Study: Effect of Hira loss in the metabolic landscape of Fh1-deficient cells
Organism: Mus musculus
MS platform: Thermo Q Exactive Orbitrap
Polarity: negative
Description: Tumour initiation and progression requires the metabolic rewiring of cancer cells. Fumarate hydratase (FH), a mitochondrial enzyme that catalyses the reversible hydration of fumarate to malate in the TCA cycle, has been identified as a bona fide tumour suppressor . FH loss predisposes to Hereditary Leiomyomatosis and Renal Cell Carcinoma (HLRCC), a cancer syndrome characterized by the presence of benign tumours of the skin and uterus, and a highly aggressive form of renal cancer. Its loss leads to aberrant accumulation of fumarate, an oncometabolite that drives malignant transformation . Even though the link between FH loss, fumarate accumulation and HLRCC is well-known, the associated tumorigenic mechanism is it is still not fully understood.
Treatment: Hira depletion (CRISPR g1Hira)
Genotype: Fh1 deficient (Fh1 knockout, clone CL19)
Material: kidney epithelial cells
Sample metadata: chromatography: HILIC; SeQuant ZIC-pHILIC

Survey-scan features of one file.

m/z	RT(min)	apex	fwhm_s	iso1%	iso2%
169.029	7.77	3.8e5	15	-	-
197.973	7.77	2.8e5	21	-	-
181.062	7.77	2.5e5	35	-	-
248.980	7.77	2.5e5	16	-	-
250.977	7.77	2.2e5	9	-	-
301.983	7.77	2.2e5	19	-	-
173.082	7.77	1.7e5	38	-	-
167.006	7.77	1.6e5	15	-	-
167.046	7.77	1.6e5	27	-	-
197.959	7.77	1.4e5	6	-	-
125.947	7.77	1.3e5	7	-	-
254.939	7.77	1.3e5	7	-	-
199.020	7.77	1.3e5	23	-	-
190.072	7.77	1.1e5	16	-	-
134.049	7.77	1.1e5	8	-	-
299.986	7.77	1.1e5	9	-	-
462.990	7.77	9.4e4	5	-	-
149.025	7.77	9.0e4	19	-	-
199.971	7.77	8.7e4	6	-	-
356.984	7.77	8.6e4	7	-	-
142.051	7.79	8.0e5	9	-	-
197.093	7.79	5.6e5	24	-	-
218.104	7.79	3.0e5	27	-	-
112.986	7.79	2.2e5	24	-	-
112.999	7.79	2.1e5	26	-	-
135.057	7.79	1.9e5	22	-	-
117.032	7.79	1.5e5	21	-	-
99.009	7.79	1.5e5	30	-	-
182.046	7.79	1.2e5	17	-	-
163.040	7.79	1.2e5	7	-	-
239.130	7.79	1.1e5	23	-	-
161.065	7.79	9.6e4	15	-	-
144.992	7.79	7.4e4	9	-	-
207.068	7.81	1.0e6	26	-	-
87.009	7.81	8.6e5	85	-	-
129.056	7.81	6.7e5	99	-	-
152.036	7.81	5.2e5	36	8	-
174.947	7.81	5.0e5	5	-	-
170.083	7.81	4.0e5	44	-	-
312.909	7.81	3.6e5	9	-	-
139.985	7.81	3.5e5	10	-	-
134.944	7.81	1.9e5	5	-	-
78.959	7.81	1.4e5	6	-	-
202.084	7.81	9.9e4	6	-	-
329.924	7.81	9.6e4	3	-	-
214.049	7.81	9.0e4	3	-	-
162.041	7.83	9.4e5	7	-	-
363.024	7.83	9.2e5	16	11	-
288.910	7.83	8.2e5	5	-	-
209.935	7.83	6.5e5	6	-	-
111.020	7.83	3.3e5	8	-	-
172.062	7.83	3.2e5	31	-	-
286.048	7.83	2.8e5	9	-	-
304.017	7.83	2.7e5	6	-	-
211.932	7.83	2.5e5	7	-	-
175.073	7.83	2.4e5	7	-	-
306.014	7.83	2.3e5	7	-	-
287.912	7.83	2.1e5	5	-	-
243.045	7.83	2.0e5	5	-	-
457.146	7.83	2.0e5	7	-	-
212.929	7.83	2.0e5	5	-	-
515.105	7.83	1.9e5	5	-	-
256.237	7.83	1.7e5	44	-	-
123.020	7.83	1.7e5	34	-	-
186.078	7.83	1.5e5	16	-	-
267.035	7.83	1.4e5	7	-	-
188.093	7.83	1.4e5	8	-	-
252.067	7.83	1.4e5	14	-	-
340.092	7.83	1.3e5	5	-	-
125.036	7.83	1.2e5	15	-	-
126.056	7.83	1.2e5	63	-	-
268.902	7.83	1.1e5	9	-	-
459.143	7.83	1.0e5	7	-	-
232.094	7.83	9.7e4	10	-	-
147.068	7.83	9.4e4	3	-	-
99.021	7.83	9.3e4	12	-	-
139.015	7.83	7.7e4	7	-	-
139.052	7.85	5.2e5	51	-	-
171.067	7.85	4.9e5	152	-	-
115.040	7.85	4.9e5	293	-	-
152.872	7.85	2.8e5	7	-	-
154.869	7.85	2.7e5	5	-	-
247.041	7.85	2.7e5	9	-	-
290.089	7.85	2.4e5	7	-	-
362.027	7.85	2.2e5	22	-	-
163.062	7.85	2.1e5	76	-	-
151.040	7.85	2.1e5	65	-	-
329.153	7.85	2.0e5	7	-	-
130.957	7.85	1.4e5	7	-	-
83.025	7.85	1.3e5	9	-	-
204.051	7.85	1.3e5	6	-	-
307.167	7.85	1.1e5	86	-	-
331.151	7.85	1.0e5	6	-	-
261.056	7.85	1.0e5	5	-	-
212.093	7.85	9.2e4	6	-	-
188.072	7.85	8.9e4	10	-	-
136.892	7.87	9.8e5	7	-	-
165.041	7.87	8.1e5	117	-	-
154.037	7.87	7.1e5	20	-	-
417.181	7.87	5.6e5	8	29	38
260.998	7.87	5.2e5	16	-	-
135.895	7.87	3.5e5	8	-	-
178.844	7.87	2.7e5	40	-	-
110.025	7.87	2.5e5	167	-	-
180.841	7.87	2.1e5	27	-	-
191.057	7.87	2.0e5	7	-	-
127.026	7.87	1.3e5	17	-	-
137.892	7.87	1.3e5	7	-	-
85.004	7.87	1.2e5	72	-	-
210.077	7.87	1.1e5	13	-	-
141.067	7.87	1.1e5	37	-	-
260.130	7.87	9.9e4	40	-	-
259.130	7.87	9.3e4	12	-	-
126.905	7.87	8.6e4	50	-	-
138.860	7.87	8.1e4	12	-	-
167.837	7.89	9.6e5	8	-	-
170.834	7.89	8.5e5	14	-	-
325.095	7.89	6.4e5	9	12	-
171.832	7.89	5.9e5	8	-	-
168.837	7.89	5.1e5	14	-	-
262.996	7.89	5.1e5	16	-	-
172.830	7.89	4.5e5	13	-	-
176.844	7.89	3.1e5	48	-	-
141.020	7.89	2.7e5	65	-	-
197.808	7.89	2.1e5	7	-	-
324.099	7.89	1.6e5	9	-	-
174.829	7.89	1.5e5	9	-	-
114.020	7.89	1.5e5	115	-	-
168.067	7.89	1.3e5	48	-	-
112.041	7.89	1.2e5	71	-	-
328.156	7.89	1.2e5	51	-	-
195.811	7.89	1.2e5	7	-	-
173.829	7.89	1.1e5	9	-	-
92.022	7.89	1.1e5	49	-	-
309.100	7.89	1.0e5	16	-	-
203.056	7.89	1.0e5	19	-	-
170.046	7.89	1.0e5	12	-	-
199.805	7.89	8.7e4	5	-	-
123.009	7.89	7.4e4	17	-	-
178.841	7.91	1.6e5	13	-	-
151.052	7.91	1.2e5	20	-	-
102.038	7.91	1.1e5	52	-	-
224.013	7.91	1.0e5	15	-	-
213.186	7.91	9.9e4	13	-	-
167.054	7.91	9.7e4	10	-	-
93.035	7.93	1.0e6	13	-	-
130.088	7.93	8.1e5	249	10	-
211.002	7.93	4.8e5	10	-	-
227.202	7.93	1.3e5	65	-	-
399.133	7.93	1.2e5	12	-	-
166.047	7.93	1.0e5	6	-	-
181.029	7.95	6.6e5	14	-	-
392.161	7.95	1.6e5	16	-	-
219.165	7.95	8.8e4	12	-	-
419.205	7.95	8.8e4	20	-	-
420.188	7.95	7.6e4	15	-	-
99.022	7.96	9.9e4	10	-	-
173.093	7.98	4.5e5	19	-	-
164.072	7.98	4.2e5	50	-	-
171.103	7.98	2.3e5	53	-	-
205.072	7.98	1.3e5	19	-	-
148.044	7.98	1.2e5	41	-	-
250.037	7.98	1.1e5	29	-	-
300.131	7.98	8.3e4	16	-	-
321.087	7.98	7.9e4	16	-	-
346.118	7.98	7.7e4	9	-	-
87.045	8.00	1.0e6	70	-	-
138.020	8.00	8.8e5	246	-	-
248.974	8.00	6.3e5	255	-	-
125.900	8.00	1.8e5	8	-	-
164.039	8.00	1.6e5	8	-	-
254.883	8.00	1.3e5	21	-	-
252.885	8.00	1.1e5	24	76	-
310.115	8.00	8.1e4	21	-	-
129.092	8.02	1.0e6	37	-	-
351.178	8.02	3.0e5	16	-	-
244.068	8.02	2.8e5	15	-	-
335.050	8.02	1.8e5	8	-	-
196.075	8.02	1.3e5	15	-	-
166.062	8.02	1.1e5	34	-	-
219.187	8.02	9.5e4	29	-	-
194.906	8.04	2.7e5	27	-	-
116.929	8.04	2.3e5	63	-	-
355.098	8.04	1.2e5	23	-	-
173.958	8.04	1.0e5	15	-	-
172.958	8.06	9.0e5	17	-	-
235.954	8.06	1.2e5	17	-	-
174.955	8.06	8.1e4	12	-	-
343.064	8.08	1.8e5	19	-	-
233.078	8.08	1.1e5	8	-	-
421.170	8.08	7.4e4	24	-	-
154.948	8.10	1.8e5	14	-	-
161.057	8.10	1.6e5	17	-	-
256.087	8.10	1.5e5	52	-	-
167.054	8.10	1.2e5	14	-	-
174.829	8.10	1.1e5	15	-	-
100.004	8.10	8.3e4	53	-	-
146.025	8.12	2.6e5	432	-	-
206.047	8.12	2.3e5	22	-	-
124.122	8.12	1.7e5	46	-	-
444.200	8.12	9.2e4	28	-	-
171.020	8.12	8.6e4	51	-	-
381.204	8.16	1.9e5	67	-	-
176.818	8.16	9.1e4	39	-	-
99.022	8.16	8.8e4	15	-	-
377.143	8.18	3.1e5	43	-	-
125.900	8.20	2.1e5	17	-	-
266.741	8.22	8.8e4	41	-	-
294.180	8.24	1.1e5	60	-	-
245.115	8.26	6.1e5	14	11	-
80.917	8.26	3.1e5	28	-	-
202.084	8.26	1.4e5	16	-	-
71.014	8.28	5.2e5	8	-	-
192.052	8.28	2.8e5	12	-	-
117.056	8.29	8.3e4	67	-	-
103.999	8.31	8.5e5	38	-	-
224.791	8.33	1.6e5	50	-	-
155.108	8.33	1.1e5	59	-	-
78.919	8.35	3.4e5	34	-	-
95.976	8.35	1.6e5	12	-	-
784.152	8.35	1.4e5	14	-	-
419.011	8.35	1.1e5	23	-	-
166.047	8.35	1.0e5	31	-	-
78.958	8.35	1.0e5	9	-	-
168.059	8.35	9.4e4	44	-	-
99.022	8.35	8.5e4	13	-	-
268.740	8.35	8.3e4	20	-	-
71.014	8.37	7.6e5	7	-	-
125.900	8.37	2.1e5	10	-	-
95.025	8.37	8.2e4	37	-	-
239.024	8.37	8.1e4	29	-	-
293.011	8.39	3.2e5	20	-	-
172.830	8.39	1.8e5	6	-	-
295.008	8.39	1.1e5	22	-	-
275.055	8.39	1.0e5	26	-	-
232.094	8.43	2.7e5	29	-	-
167.054	8.43	1.2e5	22	-	-
174.947	8.43	1.1e5	35	-	-
601.233	8.43	1.1e5	28	-	-
549.186	8.43	7.7e4	14	-	-
298.990	8.43	7.5e4	20	-	-
438.985	8.45	2.1e5	22	-	-
123.057	8.45	1.7e5	50	-	-
541.072	8.45	1.1e5	22	-	-
177.092	8.45	9.1e4	58	-	-
363.005	8.45	9.1e4	14	-	-
80.917	8.47	3.7e5	32	-	-
109.041	8.47	2.3e5	56	-	-
226.109	8.47	1.9e5	70	-	-
210.081	8.47	1.3e5	55	-	-
427.127	8.47	1.3e5	28	-	-
127.051	8.47	1.3e5	30	-	-
319.071	8.47	1.1e5	30	-	-
82.030	8.47	9.9e4	7	-	-
406.173	8.47	8.5e4	21	-	-
361.126	8.47	8.4e4	19	-	-
192.071	8.47	7.6e4	8	-	-
248.058	8.47	7.5e4	19	-	-
283.030	8.49	8.9e5	36	7	-
463.094	8.49	4.8e5	19	18	-
259.083	8.49	1.9e5	68	-	-
300.113	8.49	1.5e5	28	-	-
311.170	8.49	1.1e5	29	-	-
447.100	8.49	1.1e5	19	-	-
327.109	8.49	1.1e5	65	-	-
273.121	8.51	4.3e5	15	-	-
350.166	8.51	2.8e5	38	-	-
358.137	8.51	2.7e5	16	-	-
282.034	8.51	2.3e5	36	-	-
360.123	8.51	1.5e5	23	-	-
155.002	8.51	1.3e5	53	-	-
184.109	8.51	1.3e5	34	-	-
110.000	8.51	1.1e5	44	-	-
462.098	8.51	1.0e5	16	-	-
125.097	8.51	9.9e4	67	-	-
130.096	8.51	9.7e4	48	-	-
196.062	8.51	8.3e4	17	-	-
191.068	8.53	9.1e5	15	-	-
368.125	8.53	7.0e5	40	-	-
253.087	8.53	6.2e5	68	-	-
360.012	8.53	4.1e5	29	-	-
125.900	8.53	2.0e5	17	-	-
383.118	8.53	9.0e4	23	-	-
258.099	8.53	8.8e4	28	-	-
132.030	8.53	8.3e4	12	-	-
74.024	8.55	2.8e5	6	-	-
144.039	8.55	1.1e5	24	-	-
307.085	8.55	7.4e4	35	-	-
84.009	8.57	6.5e5	104	-	-
390.145	8.57	5.3e5	40	-	-
257.067	8.57	1.4e5	39	-	-
330.123	8.57	1.1e5	30	-	-
155.083	8.57	9.9e4	38	-	-
164.083	8.57	8.6e4	68	-	-
118.045	8.57	8.3e4	8	-	-
245.103	8.57	8.0e4	12	-	-
320.030	8.57	7.7e4	32	-	-
111.045	8.58	1.3e5	21	-	-
271.083	8.58	1.1e5	29	-	-
188.057	8.58	1.1e5	44	-	-
189.132	8.58	1.0e5	17	-	-
99.022	8.58	8.7e4	9	-	-
199.134	8.58	8.3e4	61	-	-
230.076	8.58	8.3e4	14	-	-
285.098	8.58	7.7e4	13	-	-
222.792	8.60	2.0e5	109	-	-
393.134	8.60	1.9e5	10	-	-
182.050	8.60	1.9e5	10	-	-
386.183	8.60	1.8e5	28	-	-
473.240	8.60	1.6e5	30	-	-
148.041	8.60	1.2e5	53	-	-
94.038	8.60	1.0e5	16	-	-
137.987	8.60	9.6e4	28	-	-
401.077	8.60	9.5e4	22	-	-
312.146	8.60	9.4e4	13	-	-
344.151	8.60	8.9e4	37	-	-
144.030	8.60	8.5e4	21	-	-
136.992	8.62	9.6e5	53	-	-
300.131	8.62	5.3e5	16	-	-
265.149	8.62	5.2e5	44	-	-
310.130	8.62	4.2e5	47	23	-
282.099	8.62	2.4e5	110	-	-
202.073	8.62	1.6e5	12	-	-
214.072	8.62	1.4e5	68	-	-
99.045	8.62	1.4e5	59	-	-
367.130	8.62	1.4e5	21	-	-
210.077	8.62	9.6e4	8	-	-
78.959	8.62	9.5e4	14	-	-
152.072	8.62	9.4e4	30	-	-
174.049	8.62	8.2e4	15	-	-
384.121	8.62	8.0e4	17	-	-
247.138	8.62	7.6e4	36	-	-
376.093	8.64	2.0e5	14	-	-
308.058	8.64	1.9e5	47	-	-
118.045	8.64	1.8e5	17	-	-
215.025	8.64	1.4e5	27	-	-
134.895	8.64	1.2e5	10	-	-
261.984	8.64	9.1e4	31	-	-
271.119	8.64	8.3e4	10	-	-
421.136	8.64	7.8e4	34	-	-
71.014	8.66	8.8e5	20	-	-
259.092	8.66	7.6e5	12	-	-
292.017	8.66	5.7e5	15	-	-
73.029	8.66	4.6e5	65	-	-
308.116	8.66	4.0e5	12	-	-
298.133	8.66	3.6e5	15	-	-
78.919	8.66	3.4e5	25	-	-
125.025	8.66	1.6e5	58	-	-
342.135	8.66	1.6e5	29	-	-
194.119	8.66	1.4e5	43	-	-
323.080	8.66	1.1e5	34	-	-
358.082	8.66	1.0e5	6	-	-
370.114	8.66	1.0e5	18	-	-
261.114	8.66	1.0e5	20	-	-
468.154	8.66	9.7e4	8	-	-
196.098	8.66	8.4e4	55	-	-
305.104	8.68	1.0e6	14	-	-
329.140	8.68	9.0e5	14	16	-
87.009	8.68	6.6e5	9	-	-
211.084	8.68	5.7e5	14	-	-
280.104	8.68	3.5e5	14	-	-
245.096	8.68	2.7e5	10	-	-
224.093	8.68	1.7e5	68	-	-
254.104	8.68	1.7e5	72	-	-
461.161	8.68	1.3e5	30	-	-
255.088	8.68	1.2e5	23	-	-
540.228	8.68	1.2e5	8	-	-
470.180	8.68	1.1e5	8	-	-
178.018	8.68	1.1e5	10	-	-
244.099	8.68	1.1e5	7	-	-
228.052	8.68	9.4e4	17	-	-
446.087	8.68	9.1e4	15	-	-
266.152	8.68	9.1e4	10	-	-
182.075	8.68	8.4e4	9	-	-
74.025	8.70	7.3e5	14	-	-
243.088	8.70	4.5e5	63	-	-
119.048	8.70	2.6e5	14	-	-
486.165	8.70	2.0e5	16	-	-
203.057	8.70	2.0e5	91	-	-
172.001	8.70	1.6e5	14	-	-
127.898	8.70	1.5e5	16	-	-
245.067	8.70	1.5e5	46	-	-
216.060	8.70	1.3e5	38	-	-
326.125	8.70	1.3e5	18	-	-
277.109	8.70	1.1e5	14	-	-
155.072	8.70	1.1e5	6	-	-
274.178	8.70	1.1e5	9	-	-
402.089	8.70	1.0e5	8	-	-
328.126	8.70	1.0e5	10	-	-
158.044	8.70	9.0e4	16	-	-
325.156	8.70	9.0e4	8	-	-
217.038	8.70	8.9e4	16	-	-
311.110	8.72	7.2e5	14	-	-
229.072	8.72	6.1e5	67	-	-
417.189	8.72	5.4e5	31	-	-
375.155	8.72	5.1e5	13	17	-
74.530	8.72	4.7e5	16	-	-
118.047	8.72	4.7e5	12	-	-
277.034	8.72	4.5e5	34	-	-
418.173	8.72	3.4e5	40	-	-
